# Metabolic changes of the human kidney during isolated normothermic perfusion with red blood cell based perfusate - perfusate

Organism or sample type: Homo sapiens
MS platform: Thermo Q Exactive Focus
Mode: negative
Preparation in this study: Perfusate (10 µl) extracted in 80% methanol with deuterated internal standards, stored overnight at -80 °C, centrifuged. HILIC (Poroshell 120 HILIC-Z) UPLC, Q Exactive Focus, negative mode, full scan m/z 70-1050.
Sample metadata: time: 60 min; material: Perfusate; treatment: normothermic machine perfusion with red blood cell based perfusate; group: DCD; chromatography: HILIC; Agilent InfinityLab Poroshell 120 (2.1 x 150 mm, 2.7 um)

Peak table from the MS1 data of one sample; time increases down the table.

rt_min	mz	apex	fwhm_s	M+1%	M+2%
14.04	78.958	2.4e5	9	-	-
14.04	125.899	4.1e4	4	-	-
14.07	142.050	3.1e4	4	-	-
14.08	100.985	2.9e5	18	-	-
14.08	78.958	2.2e5	10	-	-
14.09	175.018	2.3e5	5	-	-
14.11	125.900	4.4e4	8	-	-
14.13	76.970	6.0e4	2	-	-
14.15	174.893	2.2e5	2	-	-
14.17	174.896	1.7e5	2	-	-
14.18	175.018	2.1e5	3	-	-
14.18	174.893	1.4e5	1	-	-
14.19	78.958	2.1e5	6	-	-
14.20	118.999	4.7e4	5	-	-
14.20	175.005	3.8e4	3	-	-
14.24	125.900	4.3e4	6	-	-
14.26	78.958	2.2e5	7	-	-
14.27	78.959	1.9e5	4	-	-
14.27	96.977	7.6e4	8	-	-
14.29	78.958	2.2e5	4	-	-
14.31	125.900	4.0e4	8	-	-
14.31	85.029	5.2e4	68	-	-
14.32	174.895	2.2e5	9	-	-
14.32	119.000	5.0e4	7	-	-
14.33	76.979	3.2e4	7	-	-
14.35	78.958	2.2e5	3	-	-
14.36	175.018	2.2e5	7	-	-
14.36	76.970	5.4e4	2	-	-
14.36	174.907	4.1e4	6	-	-
14.37	111.009	5.4e4	2	-	-
14.38	78.958	2.1e5	3	-	-
14.38	80.975	1.5e5	35	-	-
14.38	117.056	3.6e4	49	-	-
14.42	78.958	2.1e5	4	-	-
14.42	174.899	5.7e4	12	-	-
14.44	96.977	7.5e4	13	-	-
14.44	88.988	1.8e5	237	-	-
14.45	175.021	1.0e5	2	-	-
14.45	175.006	4.1e4	6	-	-
14.46	78.958	2.0e5	5	-	-
14.46	78.959	1.5e5	3	-	-
14.46	119.000	4.9e4	5	-	-
14.46	111.009	7.2e4	37	-	-
14.47	125.900	4.3e4	11	-	-
14.49	118.999	4.5e4	15	-	-
14.50	78.958	2.0e5	2	-	-
14.50	76.970	5.8e4	10	-	-
14.51	175.006	3.9e4	9	-	-
14.53	256.871	6.3e4	105	-	-
14.53	119.069	5.4e4	9	-	-
14.54	78.958	2.3e5	6	-	-
14.54	96.977	8.5e4	21	-	-
14.56	140.986	6.6e4	54	-	-
14.57	76.970	5.3e4	3	-	-
14.58	125.900	3.9e4	5	-	-
14.59	78.958	1.8e5	2	-	-
14.60	175.020	1.9e5	4	-	-
14.60	119.070	4.7e4	6	-	-
14.61	174.894	2.1e5	4	-	-
14.62	174.899	7.8e4	10	-	-
14.62	125.900	4.4e4	3	-	-
14.66	175.017	2.0e5	4	-	-
14.66	175.007	3.1e4	2	-	-
14.67	156.894	3.1e4	6	-	-
14.68	174.895	1.9e5	2	-	-
14.68	119.001	5.0e4	3	-	-
14.69	125.900	4.0e4	5	-	-
14.70	175.018	2.0e5	4	-	-
14.70	174.893	1.6e5	3	-	-
14.70	119.069	4.9e4	3	-	-
14.70	274.916	3.0e4	30	-	-
14.71	78.958	2.2e5	10	-	-
14.71	583.974	5.4e4	128	-	-
14.73	76.970	6.6e4	7	-	-
14.74	84.009	5.1e4	18	-	-
14.75	174.895	2.1e5	4	-	-
14.75	119.001	5.0e4	4	-	-
14.75	78.959	2.0e5	11	-	-
14.75	175.016	1.4e5	2	-	-
14.75	125.900	3.9e4	4	-	-
14.77	115.007	2.3e5	64	-	-
14.78	119.069	5.3e4	9	-	-
14.78	174.893	1.5e5	3	-	-
14.79	174.907	4.2e4	5	-	-
14.83	125.900	3.8e4	6	-	-
14.83	175.005	4.2e4	11	-	-
14.83	156.893	3.2e4	37	-	-
14.88	175.020	1.6e5	9	-	-
14.88	96.977	7.6e4	4	-	-
14.88	125.900	4.3e4	8	-	-
14.89	119.070	5.3e4	7	-	-
14.89	175.014	4.1e4	2	-	-
14.91	76.970	6.1e4	4	-	-
14.92	174.893	1.7e5	3	-	-
14.92	118.999	4.5e4	9	-	-
14.92	174.906	3.6e4	5	-	-
14.92	175.005	3.4e4	6	-	-
14.94	78.959	1.9e5	16	-	-
14.95	96.977	7.4e4	13	-	-
14.97	80.975	1.4e5	180	-	-
